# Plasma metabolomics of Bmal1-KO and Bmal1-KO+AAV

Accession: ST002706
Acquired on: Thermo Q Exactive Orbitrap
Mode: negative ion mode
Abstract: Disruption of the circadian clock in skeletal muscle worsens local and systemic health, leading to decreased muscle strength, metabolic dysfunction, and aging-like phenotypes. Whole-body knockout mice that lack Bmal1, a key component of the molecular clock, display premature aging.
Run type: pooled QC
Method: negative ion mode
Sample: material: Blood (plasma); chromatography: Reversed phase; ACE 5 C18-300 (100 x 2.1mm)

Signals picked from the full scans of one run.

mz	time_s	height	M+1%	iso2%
141.049	610	1.5e8	8	1
305.088	610	1.8e7	16	3
140.043	610	6.5e6	-	-
209.037	610	4.0e6	8	-
304.081	610	1.5e6	-	-
97.059	610	1.4e6	7	-
469.126	610	5.5e5	25	4
271.007	610	4.0e5	-	-
373.075	610	2.4e5	17	-
171.102	613	1.8e5	11	-
173.118	614	4.6e6	10	1
241.105	614	5.1e5	11	-
226.027	614	4.4e5	8	2
137.024	616	2.6e5	-	-
213.113	620	2.2e5	10	-
239.092	622	3.7e5	14	-
159.102	626	3.4e5	9	-
251.096	627	1.1e6	11	4
203.129	628	1.8e5	12	-
89.024	635	4.8e5	-	-
215.129	636	1.7e6	12	2
237.111	637	2.1e5	11	-
201.149	640	1.9e5	12	-
171.103	642	3.6e5	10	-
102.956	642	2.0e5	-	-
242.176	643	1.1e6	13	2
173.118	644	8.1e5	10	-
180.973	646	4.9e5	-	-
225.149	648	3.6e5	15	2
267.087	649	3.4e5	15	-
129.976	654	1.9e5	-	-
248.960	660	4.1e5	-	-
316.947	661	2.2e5	-	-
91.003	664	4.1e6	-	-
366.114	664	8.9e5	15	-
157.064	664	2.9e5	-	-
156.066	664	6.7e7	8	1
230.139	664	2.7e7	12	1
298.127	664	6.4e6	13	-
483.268	664	2.3e6	25	4
288.098	664	3.9e5	14	32
551.255	664	2.1e5	32	-
461.286	664	5.2e5	26	6
360.097	664	2.5e5	-	-
434.101	664	2.2e5	17	-
315.117	664	4.5e5	-	-
187.134	666	2.2e6	11	1
255.121	666	2.4e5	13	-
329.233	667	1.0e6	20	3
298.943	667	3.6e5	5	5
203.129	669	2.2e5	10	-
229.144	669	2.1e6	10	1
251.126	669	2.4e5	13	-
329.233	674	1.2e6	20	3
173.118	675	3.6e5	10	-
215.165	675	3.9e5	13	-
247.058	678	7.5e5	12	1
180.079	678	2.6e5	-	-
264.049	678	2.2e5	12	-
179.071	678	2.0e6	5	-
239.060	681	3.1e5	-	-
288.145	681	3.7e5	15	3
214.072	681	2.7e5	9	-
165.092	686	4.6e5	11	-
214.072	688	2.9e5	10	-
288.145	688	2.9e5	15	2
171.066	688	2.0e5	10	-
187.134	689	5.4e5	11	-
185.118	692	2.6e5	11	-
221.082	695	4.2e5	13	1
243.160	700	1.9e6	14	1
265.142	700	2.2e5	15	-
221.118	702	7.7e5	14	1
289.105	702	4.2e5	14	2
247.058	703	3.0e5	11	2
179.071	703	8.0e5	7	-
201.149	705	1.0e6	12	1
251.092	708	7.0e5	18	-
207.102	708	5.3e5	14	-
329.233	709	1.1e6	20	3
253.144	709	5.1e5	17	-
201.149	711	4.7e5	-	-
193.087	716	3.1e5	12	-
249.077	721	2.7e5	19	-
411.322	726	2.6e5	24	4
279.157	728	2.1e5	15	-
257.176	728	1.6e6	15	2
201.149	730	3.1e5	12	-
177.092	735	2.2e5	11	-
361.163	735	2.8e5	22	3
293.176	736	2.7e6	19	2
236.142	736	3.3e5	15	-
309.170	739	5.6e5	19	-
243.196	740	2.8e5	16	-
207.139	741	3.8e5	15	-
248.960	744	4.1e5	-	-
215.165	745	4.4e5	13	-
271.191	757	8.2e5	17	2
215.165	759	1.9e5	15	-
191.108	763	8.7e5	13	1
239.129	765	1.0e6	14	2
307.116	765	2.2e5	16	-
316.947	768	2.4e5	-	-
311.186	768	2.7e5	19	-
215.165	768	2.6e5	12	-
239.129	772	1.8e5	15	-
361.163	774	4.6e5	20	3
293.176	774	4.9e6	19	2
315.254	775	2.9e5	22	-
313.078	776	2.6e5	24	14
265.148	779	1.0e6	14	4
229.181	783	6.5e5	14	2
285.207	785	6.0e5	17	2
263.165	785	4.3e5	17	2
315.254	785	5.0e5	20	3
229.181	792	2.5e5	14	-
293.176	796	4.4e5	18	2
224.093	799	2.0e5	12	-
266.103	799	2.6e5	14	-
309.174	800	4.9e5	15	-
277.180	802	4.2e5	19	2
277.144	802	3.1e5	17	-
257.176	805	1.8e5	-	-
194.082	806	1.5e7	11	1
353.200	807	3.0e5	17	4
299.222	813	2.4e5	18	-
129.976	817	2.6e5	-	-
277.144	820	1.7e6	18	2
311.168	820	2.9e5	21	-
165.041	841	4.2e5	-	-
221.154	846	7.2e6	16	1
257.131	846	2.2e5	17	35
293.179	847	3.6e5	14	-
325.184	856	2.5e5	-	-
233.154	859	2.1e6	16	2
235.170	865	2.3e5	16	-
826.560	887	4.9e5	52	-
269.131	887	1.2e6	16	-
205.160	888	3.9e5	15	-
852.576	888	1.9e5	59	-
146.938	889	6.8e5	-	-
190.928	889	6.0e5	5	-
239.060	896	4.7e5	-	-
311.201	897	1.1e6	22	3
249.149	905	4.0e5	15	-
250.145	921	9.1e5	15	1
220.147	933	1.9e5	15	-
239.060	946	4.1e5	-	-
829.579	967	2.4e5	-	-
828.575	969	4.6e5	-	-
802.560	977	3.0e6	49	-
486.398	980	1.9e5	-	-
804.572	1001	6.4e5	-	-
313.078	1006	2.8e5	28	14
165.041	1006	1.8e5	-	-
870.548	1006	2.6e5	-	-
855.594	1007	2.4e5	-	-
854.591	1008	4.7e5	-	-
145.087	1009	2.3e5	-	-
117.056	1012	1.9e5	-	-
131.071	1015	2.4e5	-	-
117.019	1016	2.3e5	-	-
805.578	1016	2.1e5	-	-
157.012	1017	2.7e5	-	-
173.926	1018	1.9e5	-	-
173.118	1018	3.4e5	-	-
115.921	1019	6.9e5	12	-
144.923	1019	6.3e5	-	-
116.928	1020	2.3e6	-	-
830.591	1020	1.3e6	48	-
100.933	1020	3.6e5	-	-
117.929	1020	2.6e5	-	-
106.041	1021	3.1e6	-	-
146.938	1021	2.9e6	-	-
190.928	1021	2.1e6	-	-
83.025	1021	1.6e6	-	-
146.923	1021	4.3e5	-	-
109.041	1021	4.1e5	-	-
102.948	1021	3.8e5	-	-
124.052	1021	2.7e5	-	-
136.052	1021	2.3e5	-	-
110.036	1021	2.2e5	-	-
145.051	1021	2.0e5	7	-
90.009	1021	6.7e5	-	-
120.020	1021	4.5e5	4	-
116.025	1021	3.2e5	6	-
80.001	1021	3.0e5	4	-
118.005	1021	2.6e5	6	-
89.014	1021	2.1e5	5	-
93.009	1021	1.9e5	6	-
84.009	1022	2.1e6	3	1
73.016	1028	3.7e5	4	-
